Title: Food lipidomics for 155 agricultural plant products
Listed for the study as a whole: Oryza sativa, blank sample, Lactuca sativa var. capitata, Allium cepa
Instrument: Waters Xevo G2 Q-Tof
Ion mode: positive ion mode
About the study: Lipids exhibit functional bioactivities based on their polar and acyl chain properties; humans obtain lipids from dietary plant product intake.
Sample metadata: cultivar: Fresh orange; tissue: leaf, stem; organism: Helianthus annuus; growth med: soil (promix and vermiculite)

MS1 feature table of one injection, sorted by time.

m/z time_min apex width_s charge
411.345 1.90 5.1e2 3 -
843.503 1.90 3.8e2 2 -
754.477 1.90 3.5e2 4 -
362.228 1.91 8.6e2 2 -
742.483 1.91 8.3e2 2 -
335.257 1.91 4.0e2 6 -
984.591 1.91 3.9e2 3 -
504.323 1.91 3.2e2 3 -
1002.600 1.91 1.1e3 3 1
1018.595 1.91 8.5e2 2 1
545.385 1.91 7.3e2 2 -
261.221 1.91 6.8e2 5 -
289.272 1.91 3.5e2 2 -
583.414 1.91 3.2e2 5 -
375.249 1.92 3.9e2 1 -
207.160 1.92 3.5e2 3 -
199.168 1.92 4.1e2 1 -
616.397 1.92 3.5e2 5 -
522.359 1.92 8.5e2 6 -
854.536 1.92 5.1e2 2 -
856.543 1.92 4.2e2 3 -
129.102 1.92 3.4e2 2 -
603.436 1.92 3.2e2 4 -
618.430 1.93 1.1e3 2 -
170.126 1.93 5.9e2 4 -
779.443 1.93 4.0e2 2 -
790.492 1.93 3.2e2 2 -
1322.744 1.93 1.1e3 1 -
319.285 1.93 4.4e2 1 -
840.554 1.93 3.8e2 2 -
354.277 1.93 3.3e2 3 -
774.487 1.94 8.2e2 4 -
1001.584 1.94 6.0e2 2 -
746.428 1.94 5.2e2 5 -
761.407 1.94 4.0e2 3 -
1132.957 1.94 3.8e2 3 3
779.466 1.94 3.6e2 4 -
181.122 1.94 7.5e2 3 -
996.819 1.94 3.2e2 4 -
790.505 1.94 3.2e2 3 -
996.331 1.95 5.1e2 3 -
147.926 1.96 5.2e2 5 -
760.485 1.96 3.7e2 3 -
1132.945 1.97 3.9e2 4 -
353.268 1.97 1.4e3 4 1
1321.429 1.97 1.3e3 2 -
1327.086 1.97 3.8e2 3 -
283.205 1.97 3.4e2 1 -
995.066 1.98 1.4e3 4 2
995.817 1.98 1.1e3 2 -
274.159 1.98 7.6e2 2 -
199.172 1.98 3.6e2 5 -
786.500 1.98 3.5e2 3 -
171.148 1.98 4.2e2 8 -
170.128 1.99 5.2e2 3 -
275.261 1.99 4.8e2 2 -
144.983 1.99 4.2e2 2 -
703.468 2.00 8.1e2 2 -
395.286 2.00 4.1e2 1 -
1326.755 2.00 4.0e2 4 -
300.293 2.00 3.5e2 3 -
690.509 2.01 5.9e2 2 -
241.208 2.01 3.8e2 2 -
856.536 2.01 3.5e2 3 -
702.480 2.01 1.1e3 3 -
583.410 2.01 6.2e2 4 1
1322.732 2.01 6.2e2 2 -
616.398 2.02 3.8e2 2 -
991.057 2.02 3.6e2 3 -
692.411 2.02 4.5e2 2 -
167.033 2.02 4.2e2 1 -
279.155 2.02 3.1e2 3 -
522.356 2.03 1.2e3 2 -
661.424 2.03 3.9e2 3 -
352.323 2.03 3.8e2 3 -
747.429 2.03 3.5e2 2 -
496.323 2.03 6.7e2 3 -
801.472 2.03 5.4e2 1 -
760.485 2.03 3.8e2 5 -
118.086 2.04 4.8e2 1 -
692.397 2.04 4.4e2 5 -
688.459 2.04 3.4e2 3 -
300.287 2.04 3.3e2 2 -
422.334 2.04 5.0e2 2 -
713.493 2.04 3.6e2 1 -
674.445 2.04 4.6e2 2 -
660.433 2.04 4.3e2 2 -
895.496 2.04 3.4e2 3 -
687.460 2.05 1.0e3 3 -
149.023 2.05 6.8e2 8 -
617.412 2.05 4.6e2 3 -
391.280 2.05 3.4e2 3 -
461.325 2.05 6.7e2 2 -
802.513 2.05 3.9e2 2 -
714.508 2.06 3.5e2 3 -
241.202 2.06 8.0e2 2 -
688.449 2.06 4.0e2 3 -
755.466 2.06 3.5e2 2 -
894.490 2.07 1.1e3 3 -
718.469 2.07 8.9e2 1 -
602.434 2.07 7.3e2 3 -
890.571 2.07 5.4e2 2 -
700.450 2.07 4.4e2 1 -
301.287 2.07 3.6e2 2 -
269.192 2.07 3.1e2 2 -
754.487 2.08 5.8e2 2 1
1127.621 2.08 5.0e2 2 -
843.514 2.08 4.3e2 2 -
320.301 2.08 4.0e2 3 -
1127.952 2.08 3.9e2 3 3
691.402 2.08 1.3e3 4 -
315.234 2.08 4.7e2 2 -
690.517 2.08 4.2e2 3 -
620.443 2.09 6.5e2 2 -
324.329 2.09 4.9e2 2 -
175.148 2.09 4.5e2 4 -
690.503 2.09 3.7e2 2 -
331.284 2.09 3.6e2 2 -
285.220 2.09 1.1e3 7 -
354.333 2.09 8.1e2 4 -
700.459 2.09 7.4e2 1 -
428.386 2.09 6.2e2 3 -
613.227 2.09 3.8e2 4 -
743.486 2.09 3.3e2 2 -
515.318 2.10 4.6e2 1 -
118.087 2.10 4.5e2 5 -
813.531 2.10 4.0e2 2 -
718.457 2.10 4.7e2 4 -
600.399 2.10 4.4e2 2 -
147.930 2.11 9.4e2 16 -
788.534 2.11 9.3e2 3 -
742.480 2.11 7.3e2 1 -
701.447 2.11 4.0e2 3 -
149.930 2.11 8.4e2 7 -
673.293 2.11 3.4e2 1 -
900.518 2.12 7.3e2 4 -
221.229 2.12 4.8e2 4 -
497.353 2.12 3.8e2 6 -
239.239 2.12 1.1e3 4 -
759.445 2.12 9.5e2 2 -
179.069 2.12 6.7e2 3 -
170.125 2.12 5.2e2 3 -
221.226 2.12 4.7e2 3 -
381.300 2.12 3.5e2 6 -
633.422 2.12 3.5e2 2 -
821.526 2.13 4.4e2 5 -
311.168 2.13 3.6e2 2 -
820.513 2.14 1.1e3 3 -
545.383 2.14 6.7e2 2 -
769.488 2.14 4.2e2 4 -
628.268 2.14 4.0e2 7 -
803.473 2.14 3.9e2 2 -
829.512 2.15 1.3e3 5 -
630.260 2.15 1.2e3 4 -
620.440 2.15 7.2e2 2 1
384.315 2.15 6.3e2 3 -
410.373 2.15 5.4e2 3 -
752.471 2.15 4.7e2 2 -
862.528 2.15 4.4e2 3 -
754.473 2.15 4.2e2 5 -
1195.642 2.15 4.2e2 3 -
641.443 2.15 3.6e2 4 -
539.375 2.15 3.2e2 3 -
843.474 2.16 1.2e3 4 -
628.254 2.16 1.1e3 5 -
861.487 2.16 1.0e3 2 -
527.368 2.16 8.2e2 3 -
827.489 2.16 7.8e2 3 1
184.073 2.16 7.3e2 6 -
701.463 2.16 7.1e2 6 -
719.430 2.16 4.8e2 6 -
623.431 2.16 4.2e2 3 -
1132.745 2.16 3.3e2 2 -
843.492 2.17 1.4e3 5 1
588.365 2.17 9.4e2 6 -
184.076 2.17 5.8e2 4 -
717.430 2.17 3.3e2 7 -
624.420 2.17 3.2e2 4 -
658.407 2.17 3.2e2 3 -
713.480 2.17 3.1e2 4 -
712.466 2.18 9.4e2 7 1
700.470 2.19 8.6e2 4 -
256.219 2.19 6.3e2 4 -
545.386 2.19 6.0e2 6 -
357.302 2.19 3.1e2 5 -
707.458 2.20 4.3e2 5 -
589.372 2.20 3.7e2 5 -
355.284 2.23 1.2e3 3 -
337.273 2.23 1.2e3 4 -
263.238 2.23 1.0e3 6 -
190.957 2.23 6.6e2 44 -
714.503 2.23 4.5e2 14 -
199.171 2.23 4.0e2 5 -
802.534 2.23 3.8e2 10 -
724.461 2.23 3.7e2 7 -
758.504 2.24 9.3e2 8 1
583.423 2.24 9.0e2 5 -
599.412 2.24 7.8e2 4 -
190.960 2.24 5.1e2 5 -
763.474 2.24 4.8e2 4 -
